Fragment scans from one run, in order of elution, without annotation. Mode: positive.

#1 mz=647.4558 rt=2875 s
{mz 158.9644 intens 11, mz 205.0848 intens 9, mz 213.0802 intens 10, mz 214.1260 intens 9, mz 223.0983 intens 14, mz 226.9521 intens 21, mz 235.1340 intens 11, mz 260.1277 intens 9, mz 262.1482 intens 12, mz 278.1364 intens 15, mz 283.1165 intens 10, mz 322.1724 intens 8, mz 371.1568 intens 9, mz 461.2521 intens 8, mz 472.2752 intens 10, mz 533.2969 intens 8, mz 535.3233 intens 45, mz 536.3291 intens 13, mz 584.3901 intens 11, mz 584.4636 intens 9, mz 591.3790 intens 9, mz 642.4329 intens 9, mz 643.5226 intens 10, mz 644.4139 intens 9, mz 644.4260 intens 12, mz 645.4365 intens 12, mz 645.5032 intens 11, mz 647.4463 intens 100}

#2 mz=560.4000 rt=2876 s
{mz 158.9661 intens 14, mz 163.1123 intens 12, mz 179.0728 intens 9, mz 190.1224 intens 22, mz 208.1342 intens 23, mz 218.1189 intens 8, mz 234.1125 intens 15, mz 235.1221 intens 8, mz 236.1283 intens 59, mz 237.1320 intens 8, mz 254.1413 intens 30, mz 276.1251 intens 12, mz 303.1610 intens 8, mz 305.1750 intens 24, mz 336.1455 intens 8, mz 388.2481 intens 64, mz 389.2490 intens 12, mz 391.2074 intens 9, mz 446.2525 intens 9, mz 448.2709 intens 65, mz 449.2689 intens 21, mz 498.3499 intens 9, mz 500.3732 intens 58, mz 501.3752 intens 22, mz 502.3837 intens 9, mz 503.3326 intens 16, mz 557.4926 intens 10, mz 560.3938 intens 100}

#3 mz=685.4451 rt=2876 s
{mz 135.0045 intens 4, mz 158.9653 intens 3, mz 172.9885 intens 3, mz 183.8178 intens 3, mz 184.0726 intens 12, mz 206.0573 intens 3, mz 218.0139 intens 3, mz 226.9516 intens 3, mz 234.1172 intens 3, mz 245.1261 intens 7, mz 263.1018 intens 4, mz 281.1331 intens 3, mz 303.1211 intens 3, mz 315.1646 intens 3, mz 317.1125 intens 3, mz 339.2877 intens 4, mz 361.3325 intens 3, mz 383.1045 intens 4, mz 402.0931 intens 3, mz 441.2310 intens 4, mz 531.3472 intens 3, mz 551.5255 intens 3, mz 597.5486 intens 3, mz 617.5087 intens 8, mz 617.5432 intens 3, mz 626.5372 intens 4, mz 627.4832 intens 4, mz 685.4374 intens 100}

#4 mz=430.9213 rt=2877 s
{mz 158.9661 intens 100, mz 159.9628 intens 10, mz 179.0691 intens 10, mz 179.0904 intens 10, mz 213.0749 intens 9, mz 224.1607 intens 11, mz 226.9532 intens 35, mz 237.0743 intens 8, mz 243.1347 intens 8, mz 248.1646 intens 7, mz 251.1303 intens 10, mz 292.2292 intens 10, mz 295.0949 intens 10, mz 295.1427 intens 9, mz 307.1606 intens 8, mz 312.3082 intens 10, mz 361.1586 intens 8, mz 361.2644 intens 8, mz 362.2440 intens 9, mz 365.2816 intens 9, mz 372.1887 intens 8, mz 377.1730 intens 10, mz 401.2841 intens 8, mz 417.3068 intens 9, mz 427.3283 intens 7, mz 428.2278 intens 9, mz 428.3398 intens 9, mz 429.1933 intens 9}

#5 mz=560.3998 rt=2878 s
{mz 163.1135 intens 18, mz 179.0734 intens 9, mz 190.1230 intens 33, mz 208.1340 intens 16, mz 218.1179 intens 8, mz 234.1141 intens 10, mz 236.1289 intens 77, mz 237.1317 intens 22, mz 254.1415 intens 52, mz 276.1193 intens 11, mz 305.1748 intens 34, mz 334.1187 intens 8, mz 336.1416 intens 16, mz 386.2341 intens 7, mz 388.2480 intens 48, mz 389.2533 intens 13, mz 391.2187 intens 12, mz 391.2866 intens 15, mz 392.2887 intens 8, mz 446.2554 intens 14, mz 448.2668 intens 53, mz 449.2749 intens 12, mz 500.3723 intens 66, mz 501.3775 intens 17, mz 503.3270 intens 9, mz 557.4932 intens 26, mz 558.3714 intens 14, mz 560.3931 intens 100}

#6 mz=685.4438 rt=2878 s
{mz 119.0884 intens 4, mz 139.0758 intens 4, mz 149.0940 intens 5, mz 158.9636 intens 4, mz 179.0720 intens 4, mz 184.0761 intens 17, mz 191.0673 intens 4, mz 214.9951 intens 4, mz 226.9561 intens 8, mz 284.1220 intens 4, mz 309.1296 intens 5, mz 313.2812 intens 4, mz 323.1718 intens 6, mz 333.2253 intens 5, mz 347.1734 intens 10, mz 348.1883 intens 5, mz 351.2333 intens 4, mz 430.1996 intens 4, mz 471.4106 intens 4, mz 600.4905 intens 6, mz 616.4540 intens 4, mz 617.4333 intens 4, mz 617.5071 intens 15, mz 617.5579 intens 6, mz 618.4812 intens 4, mz 618.5231 intens 7, mz 683.5542 intens 5, mz 685.4376 intens 100}

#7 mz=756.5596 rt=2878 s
{mz 124.9978 intens 4, mz 146.9831 intens 60, mz 184.0749 intens 100, mz 185.0773 intens 6, mz 226.9521 intens 4, mz 239.2385 intens 5, mz 441.2386 intens 5, mz 551.5045 intens 14, mz 552.5085 intens 6, mz 573.4868 intens 11, mz 574.4854 intens 6, mz 697.4830 intens 5}

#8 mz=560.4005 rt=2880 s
{mz 158.9616 intens 9, mz 163.1104 intens 13, mz 190.1235 intens 22, mz 197.0807 intens 19, mz 208.1334 intens 9, mz 216.1045 intens 9, mz 218.1197 intens 11, mz 234.1133 intens 8, mz 236.1300 intens 90, mz 237.1308 intens 12, mz 254.1409 intens 42, mz 276.1191 intens 10, mz 305.1740 intens 28, mz 336.1422 intens 11, mz 388.2469 intens 41, mz 389.2538 intens 13, mz 391.2162 intens 7, mz 392.2895 intens 8, mz 448.2663 intens 46, mz 449.2686 intens 17, mz 500.3698 intens 44, mz 501.3728 intens 35, mz 502.3798 intens 9, mz 503.3370 intens 10, mz 557.4174 intens 11, mz 557.4949 intens 12, mz 558.4990 intens 7, mz 560.3925 intens 100}

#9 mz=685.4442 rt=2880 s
{mz 164.0070 intens 5, mz 178.9227 intens 5, mz 184.0735 intens 7, mz 221.1609 intens 4, mz 226.9561 intens 18, mz 283.0927 intens 5, mz 293.1850 intens 6, mz 307.1673 intens 4, mz 309.2037 intens 6, mz 315.0761 intens 4, mz 320.0584 intens 5, mz 335.2312 intens 4, mz 347.1746 intens 5, mz 359.3393 intens 5, mz 375.3288 intens 5, mz 408.2565 intens 5, mz 417.1923 intens 5, mz 435.2532 intens 5, mz 463.3625 intens 5, mz 478.3267 intens 5, mz 573.4795 intens 4, mz 591.5378 intens 5, mz 617.5138 intens 12, mz 681.4189 intens 6, mz 682.3939 intens 5, mz 683.5800 intens 6, mz 683.6151 intens 5, mz 685.4350 intens 100}

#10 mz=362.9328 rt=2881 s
{mz 47.9694 intens 5, mz 122.0795 intens 5, mz 123.0569 intens 5, mz 156.1408 intens 5, mz 158.9645 intens 100, mz 158.9971 intens 6, mz 160.9780 intens 5, mz 193.1173 intens 5, mz 195.0980 intens 6, mz 209.1226 intens 4, mz 226.9530 intens 34, mz 243.1159 intens 5, mz 251.1176 intens 5, mz 265.1781 intens 4, mz 278.1935 intens 5, mz 294.1425 intens 5, mz 305.1727 intens 5, mz 305.2473 intens 5, mz 347.2389 intens 5, mz 355.1001 intens 5, mz 359.2108 intens 6, mz 359.2578 intens 13, mz 360.1592 intens 5, mz 360.2458 intens 8, mz 361.1511 intens 5, mz 361.1937 intens 18, mz 361.2296 intens 21, mz 361.2765 intens 36}

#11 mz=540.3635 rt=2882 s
{mz 123.0503 intens 21, mz 135.0067 intens 25, mz 166.0658 intens 22, mz 195.1008 intens 21, mz 217.0462 intens 21, mz 226.9560 intens 44, mz 236.1292 intens 36, mz 237.1217 intens 21, mz 257.2740 intens 20, mz 270.9792 intens 20, mz 271.0105 intens 20, mz 293.1645 intens 22, mz 319.2546 intens 21, mz 345.2105 intens 22, mz 349.9556 intens 24, mz 361.3133 intens 20, mz 365.1879 intens 25, mz 429.2919 intens 21, mz 469.2794 intens 31, mz 471.1062 intens 26, mz 471.4010 intens 31, mz 473.3414 intens 32, mz 481.3043 intens 21, mz 499.3187 intens 25, mz 536.3746 intens 21, mz 537.3749 intens 24, mz 538.4047 intens 21, mz 540.3578 intens 100}

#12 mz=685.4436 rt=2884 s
{mz 125.0948 intens 3, mz 137.1290 intens 2, mz 158.9659 intens 4, mz 184.0738 intens 4, mz 192.1348 intens 3, mz 211.1633 intens 3, mz 223.1324 intens 2, mz 226.9501 intens 5, mz 252.9708 intens 2, mz 293.1764 intens 3, mz 329.2402 intens 3, mz 335.2020 intens 3, mz 335.2420 intens 3, mz 347.1666 intens 4, mz 361.2730 intens 3, mz 370.6631 intens 3, mz 382.1589 intens 3, mz 404.0912 intens 3, mz 421.3610 intens 3, mz 477.3127 intens 3, mz 553.3555 intens 2, mz 559.4995 intens 3, mz 617.5151 intens 9, mz 618.5187 intens 3, mz 673.1988 intens 3, mz 681.4910 intens 3, mz 683.4360 intens 3, mz 685.4355 intens 100}

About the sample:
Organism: Homo sapiens
Instrument: maXis
Preparation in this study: Sputum collected in liquid nitrogen dewar; extracted with ethyl acetate and methanol; 1 hour HPLC run on maXis QTOF.
This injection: clinical group: cystic fibrosis; material: sputum; method: maXis, HPLC 1 hour
Study: HPLC CF Sputa Ex v St May 2014 maxis
